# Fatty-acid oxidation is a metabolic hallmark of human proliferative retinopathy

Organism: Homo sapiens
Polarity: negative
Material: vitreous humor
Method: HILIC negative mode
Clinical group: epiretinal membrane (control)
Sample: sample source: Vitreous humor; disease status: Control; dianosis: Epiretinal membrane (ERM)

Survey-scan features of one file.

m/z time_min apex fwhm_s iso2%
146.966 0.34 3.3e6 2 -
123.012 0.35 2.5e6 1 -
213.078 0.36 1.4e7 143 -
108.996 0.36 9.5e6 3 -
76.970 0.36 2.9e6 5 -
123.012 0.36 2.7e6 1 -
90.986 0.36 2.3e6 7 -
212.075 0.38 1.3e8 146 -
94.981 0.38 3.5e6 4 -
156.013 0.38 2.5e6 30 -
214.071 0.39 5.6e6 144 -
123.012 0.39 2.6e6 13 -
94.981 0.41 3.3e6 2 -
108.996 0.43 8.2e6 7 -
76.970 0.46 2.4e6 2 -
94.981 0.48 3.1e6 2 -
89.024 0.48 1.8e6 7 -
176.043 0.48 2.4e6 14 -
76.970 0.48 2.4e6 7 -
90.986 0.48 1.8e6 3 -
94.981 0.51 3.1e6 2 -
94.981 0.55 3.2e6 2 -
123.012 0.59 2.0e6 2 -
89.024 0.60 1.9e6 1 -
108.996 0.61 7.7e6 9 -
94.981 0.63 3.1e6 2 -
90.986 0.63 1.8e6 12 -
123.012 0.64 2.2e6 3 -
76.970 0.70 2.0e6 3 -
108.996 0.70 8.1e6 8 -
123.012 0.71 2.4e6 8 -
200.989 0.71 3.6e6 69 -
94.981 0.74 3.1e6 4 -
89.024 0.76 1.9e6 1 -
94.981 0.77 3.1e6 2 -
168.963 0.78 2.2e6 69 -
90.986 0.78 1.8e6 3 -
123.012 0.80 2.1e6 3 -
108.996 0.81 8.0e6 2 -
76.970 0.83 2.5e6 5 -
186.974 0.87 1.1e7 80 -
108.996 0.87 8.2e6 4 -
94.981 0.87 3.2e6 2 -
123.012 0.87 2.3e6 3 -
89.024 0.87 1.8e6 2 -
285.047 0.87 2.2e6 65 -
76.970 0.89 2.3e6 1 -
154.948 0.90 3.3e6 71 -
76.970 0.90 2.2e6 1 -
94.981 0.93 3.1e6 2 -
76.970 0.93 2.3e6 8 -
123.012 0.93 2.3e6 3 -
90.986 0.94 1.9e6 11 -
94.981 0.97 3.0e6 1 -
94.981 0.98 3.0e6 2 -
123.012 0.99 2.2e6 4 -
157.124 0.99 1.8e6 4 -
207.070 1.03 2.1e7 82 -
175.043 1.03 5.9e7 79 3
451.329 1.03 5.5e6 5 4
510.312 1.03 3.4e6 6 3
176.043 1.04 2.7e6 56 -
285.101 1.04 1.9e6 83 -
226.164 1.07 2.8e6 9 -
193.054 1.08 7.6e6 79 -
225.161 1.08 2.2e7 9 -
285.182 1.08 5.4e6 9 2
94.981 1.11 2.7e6 2 -
89.024 1.13 1.9e6 11 -
129.061 1.15 3.6e6 2 -
94.981 1.17 2.8e6 1 -
94.981 1.20 3.6e6 3 -
108.996 1.21 8.9e6 4 -
76.970 1.21 2.3e6 2 -
112.052 1.22 3.3e6 3 -
89.024 1.22 2.1e6 2 -
172.958 1.23 9.5e6 69 -
90.986 1.24 1.9e6 5 -
150.056 1.24 6.2e6 8 -
76.970 1.24 2.9e6 3 -
123.012 1.25 2.3e6 7 -
112.052 1.28 4.6e6 4 -
94.981 1.28 4.2e6 5 -
76.970 1.28 3.4e6 2 -
129.061 1.30 1.6e7 9 -
76.970 1.30 3.6e6 1 -
100.934 1.31 1.8e6 2 -
94.981 1.32 4.2e6 2 -
76.970 1.34 3.4e6 7 -
123.012 1.34 2.7e6 2 -
112.052 1.34 6.5e6 4 -
90.986 1.34 2.4e6 7 -
108.996 1.35 1.1e7 13 -
94.981 1.35 4.3e6 2 -
123.012 1.36 2.5e6 2 -
89.024 1.36 2.3e6 5 -
112.052 1.37 6.9e6 5 -
123.012 1.39 2.3e6 6 -
108.996 1.45 5.7e6 5 -
94.981 1.45 2.4e6 1 -
223.028 1.47 5.3e6 17 -
164.065 1.47 1.8e6 17 -
94.981 1.47 2.3e6 4 -
163.061 1.49 2.6e7 17 -
223.082 1.49 1.1e7 16 2
327.130 1.49 4.3e6 12 -
89.024 1.50 2.2e6 5 -
89.024 1.53 2.2e6 1 -
94.981 1.55 2.3e6 2 -
89.024 1.56 2.7e6 2 -
94.981 1.57 2.2e6 1 -
94.981 1.59 2.3e6 1 -
123.012 1.60 1.8e6 5 -
89.024 1.62 3.9e6 3 -
151.061 1.62 3.4e6 14 -
108.996 1.64 5.9e6 15 -
94.981 1.64 2.4e6 3 -
123.012 1.64 1.8e6 8 -
89.024 1.66 5.2e6 2 -
243.062 1.67 3.1e6 9 -
94.981 1.67 2.3e6 1 -
89.024 1.69 8.9e6 2 -
143.035 1.69 2.1e6 2 -
94.981 1.69 2.2e6 2 -
113.024 1.70 4.7e6 1 -
71.014 1.70 3.2e6 4 -
89.024 1.71 1.0e7 1 -
94.981 1.72 1.9e6 2 -
181.072 1.73 4.5e6 18 -
89.024 1.74 1.5e7 2 -
113.024 1.77 1.1e7 4 -
85.029 1.77 2.1e6 4 -
89.024 1.78 2.2e7 3 -
101.024 1.80 1.1e7 4 -
71.014 1.81 8.2e6 3 -
85.029 1.81 2.7e6 2 -
71.014 1.83 1.1e7 2 -
85.029 1.83 3.5e6 2 -
108.996 1.84 3.0e6 11 -
87.009 1.84 2.7e6 4 -
71.014 1.85 1.3e7 1 -
85.029 1.86 4.5e6 2 -
89.024 1.87 5.8e7 4 -
101.024 1.88 2.1e7 2 -
85.029 1.89 5.4e6 2 -
95.014 1.89 2.6e6 5 -
87.009 1.92 4.1e6 1 -
95.014 1.92 3.0e6 3 -
90.028 1.93 2.4e6 1 -
125.024 1.94 2.0e6 3 -
89.024 1.95 7.4e7 1 1
95.014 1.96 3.8e6 2 -
114.028 1.96 2.6e6 6 -
125.024 1.96 2.5e6 2 -
225.062 1.96 1.9e6 17 -
101.024 1.96 3.3e7 5 -
71.014 1.98 2.1e7 2 -
71.014 1.98 2.9e7 1 -
217.030 1.98 7.3e6 24 -
149.046 1.98 7.0e6 15 -
95.014 1.98 4.2e6 4 -
90.028 1.98 2.9e6 8 -
114.028 1.98 2.8e6 7 -
162.049 1.98 2.3e6 15 -
179.056 1.99 1.6e8 15 1
101.024 1.99 3.6e7 4 -
215.033 1.99 2.3e7 24 -
401.076 1.99 1.2e7 12 -
383.066 1.99 9.0e6 12 3
85.029 1.99 8.8e6 6 -
87.009 1.99 6.1e6 6 -
125.024 1.99 2.7e6 7 -
359.120 1.99 1.0e7 14 -
239.077 2.00 8.3e6 14 2
107.035 2.00 2.5e6 14 -
89.024 2.00 8.5e7 3 -
113.024 2.00 5.0e7 15 -
119.035 2.00 4.1e7 15 -
161.046 2.00 3.4e7 15 -
143.035 2.00 2.5e7 15 1
131.035 2.00 1.1e7 15 -
83.014 2.00 1.9e6 3 -
89.024 2.02 7.9e7 2 -
85.029 2.03 8.7e6 1 -
83.014 2.03 1.8e6 2 -
89.024 2.03 7.9e7 4 -
87.009 2.04 5.6e6 2 -
85.029 2.06 7.2e6 2 -
101.024 2.07 2.9e7 3 -
367.106 2.08 7.2e6 18 -
242.052 2.08 2.0e6 27 -
366.109 2.08 2.0e6 17 -
89.024 2.09 5.7e7 2 -
85.029 2.09 5.9e6 2 -
194.082 2.09 3.6e6 12 -
114.028 2.09 1.8e6 2 -
71.014 2.11 1.3e7 1 -
89.024 2.11 4.2e7 1 -
108.996 2.13 2.8e6 11 -
87.009 2.13 2.1e6 1 -
